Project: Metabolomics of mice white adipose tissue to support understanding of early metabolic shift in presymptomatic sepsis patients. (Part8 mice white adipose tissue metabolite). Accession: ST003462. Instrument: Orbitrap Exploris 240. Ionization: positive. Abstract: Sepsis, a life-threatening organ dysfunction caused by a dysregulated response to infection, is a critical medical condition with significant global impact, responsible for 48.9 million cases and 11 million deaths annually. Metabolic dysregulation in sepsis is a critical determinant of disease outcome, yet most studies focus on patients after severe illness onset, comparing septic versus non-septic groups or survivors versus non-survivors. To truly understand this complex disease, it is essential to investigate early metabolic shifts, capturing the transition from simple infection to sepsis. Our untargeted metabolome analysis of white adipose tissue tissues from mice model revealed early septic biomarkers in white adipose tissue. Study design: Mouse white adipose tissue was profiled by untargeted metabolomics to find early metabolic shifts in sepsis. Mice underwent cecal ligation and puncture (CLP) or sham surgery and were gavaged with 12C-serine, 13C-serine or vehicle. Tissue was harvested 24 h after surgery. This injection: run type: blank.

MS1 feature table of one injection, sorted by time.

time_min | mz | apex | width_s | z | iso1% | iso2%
8.02 | 382.837 | 2.6e5 | 84 | - | - | -
8.02 | 302.233 | 1.7e5 | 3 | - | - | -
8.02 | 217.068 | 1.2e5 | 56 | - | - | -
8.02 | 368.425 | 1.0e5 | 7 | - | - | -
8.02 | 253.216 | 1.0e5 | 5 | - | - | -
8.02 | 175.090 | 8.7e4 | 13 | - | - | -
8.02 | 246.862 | 8.3e4 | 15 | - | - | -
8.03 | 216.196 | 3.9e5 | 3 | - | - | -
8.03 | 446.238 | 3.9e5 | 3 | - | - | -
8.03 | 297.242 | 2.7e5 | 4 | - | - | -
8.03 | 299.062 | 1.6e5 | 7 | - | - | -
8.03 | 500.379 | 1.2e5 | 4 | - | - | -
8.03 | 444.808 | 1.0e5 | 5 | - | - | -
8.03 | 299.258 | 8.7e4 | 10 | - | - | -
8.04 | 198.185 | 2.3e5 | 6 | - | - | -
8.04 | 213.185 | 2.3e5 | 19 | - | - | -
8.04 | 287.233 | 2.2e5 | 4 | - | - | -
8.04 | 123.092 | 1.1e5 | 20 | - | - | -
8.04 | 521.328 | 1.0e5 | 5 | - | - | -
8.05 | 224.201 | 1.8e5 | 3 | - | - | -
8.05 | 137.132 | 1.2e5 | 5 | - | - | -
8.06 | 384.274 | 3.7e5 | 5 | - | - | -
8.06 | 210.185 | 3.0e5 | 3 | - | - | -
8.06 | 244.263 | 2.2e5 | 6 | - | - | -
8.06 | 258.206 | 1.5e5 | 3 | - | - | -
8.06 | 427.267 | 7.8e4 | 7 | - | - | -
8.08 | 381.298 | 4.2e5 | 61 | - | - | -
8.08 | 184.170 | 3.9e5 | 4 | - | - | -
8.08 | 319.175 | 3.8e5 | 4 | - | - | -
8.08 | 271.188 | 3.1e5 | 5 | - | - | -
8.08 | 251.173 | 2.4e5 | 3 | - | - | -
8.08 | 115.112 | 2.0e5 | 4 | - | - | -
8.08 | 119.086 | 1.1e5 | 4 | - | - | -
8.08 | 181.159 | 8.5e4 | 9 | - | - | -
8.08 | 188.128 | 8.2e4 | 7 | - | - | -
8.09 | 173.154 | 3.7e5 | 5 | - | - | -
8.09 | 450.825 | 1.8e5 | 60 | - | - | -
8.09 | 127.112 | 1.5e5 | 21 | - | - | -
8.09 | 168.919 | 1.1e5 | 32 | - | - | -
8.09 | 341.305 | 9.9e4 | 22 | - | - | -
8.09 | 241.180 | 9.6e4 | 11 | - | - | -
8.10 | 620.363 | 3.4e5 | 3 | - | - | -
8.10 | 272.222 | 3.0e5 | 3 | - | - | -
8.10 | 251.186 | 1.4e5 | 53 | - | - | -
8.10 | 277.201 | 1.3e5 | 3 | - | - | -
8.11 | 258.279 | 2.8e5 | 3 | - | - | -
8.11 | 225.185 | 1.8e5 | 21 | - | - | -
8.11 | 332.251 | 1.0e5 | 16 | - | - | -
8.11 | 600.698 | 9.5e4 | 44 | - | - | -
8.11 | 177.164 | 9.3e4 | 5 | - | - | -
8.11 | 472.781 | 8.0e4 | 5 | - | - | -
8.12 | 283.188 | 2.6e5 | 5 | - | - | -
8.12 | 364.834 | 1.1e5 | 16 | - | - | -
8.12 | 115.039 | 9.7e4 | 3 | - | - | -
8.12 | 291.195 | 8.6e4 | 9 | - | - | -
8.12 | 134.959 | 7.6e4 | 9 | - | - | -
8.12 | 438.379 | 6.9e4 | 7 | - | - | -
8.13 | 143.070 | 4.3e5 | 3 | - | - | -
8.13 | 331.217 | 2.8e5 | 4 | - | - | -
8.13 | 111.044 | 2.6e5 | 3 | - | - | -
8.13 | 219.174 | 2.4e5 | 7 | - | - | -
8.13 | 377.300 | 2.3e5 | 5 | - | - | -
8.13 | 226.217 | 1.7e5 | 3 | - | - | -
8.13 | 84.081 | 1.2e5 | 58 | - | - | -
8.13 | 382.300 | 9.7e4 | 11 | - | - | -
8.14 | 135.117 | 4.1e5 | 4 | - | - | -
8.14 | 177.127 | 4.0e5 | 5 | - | - | -
8.14 | 706.329 | 3.2e5 | 3 | - | - | -
8.14 | 200.237 | 3.1e5 | 3 | - | - | -
8.14 | 149.132 | 2.6e5 | 3 | - | - | -
8.14 | 167.143 | 1.2e5 | 9 | - | - | -
8.14 | 139.075 | 1.2e5 | 13 | - | - | -
8.14 | 111.080 | 1.0e5 | 35 | - | - | -
8.15 | 153.127 | 3.4e5 | 4 | - | - | -
8.15 | 253.141 | 2.6e5 | 5 | - | - | -
8.15 | 221.190 | 1.7e5 | 4 | - | - | -
8.15 | 604.369 | 1.5e5 | 3 | - | - | -
8.15 | 137.096 | 9.9e4 | 53 | - | - | -
8.15 | 267.268 | 7.4e4 | 7 | - | - | -
8.16 | 254.248 | 4.0e5 | 3 | - | - | -
8.16 | 239.200 | 2.2e5 | 5 | - | - | -
8.16 | 294.183 | 1.4e5 | 3 | - | - | -
8.16 | 195.102 | 1.3e5 | 5 | - | - | -
8.16 | 197.190 | 1.3e5 | 10 | - | - | -
8.16 | 299.162 | 1.2e5 | 3 | - | - | -
8.17 | 387.193 | 3.9e5 | 3 | - | - | -
8.17 | 182.009 | 2.3e5 | 3 | - | - | -
8.17 | 233.190 | 1.3e5 | 4 | - | - | -
8.17 | 247.227 | 1.2e5 | 17 | - | - | -
8.17 | 113.096 | 1.1e5 | 40 | - | - | -
8.17 | 195.174 | 9.0e4 | 9 | - | - | -
8.19 | 146.081 | 1.1e5 | 55 | - | - | -
8.20 | 165.091 | 1.1e5 | 16 | - | - | -
8.20 | 392.288 | 8.6e4 | 4 | - | - | -
8.21 | 252.172 | 3.0e5 | 3 | - | - | -
8.21 | 219.138 | 1.8e5 | 6 | - | - | -
8.21 | 220.146 | 1.2e5 | 3 | - | - | -
8.21 | 282.279 | 9.2e4 | 15 | - | - | -
8.21 | 70.073 | 9.2e4 | 13 | - | - | -
8.22 | 223.075 | 3.2e5 | 3 | - | - | -
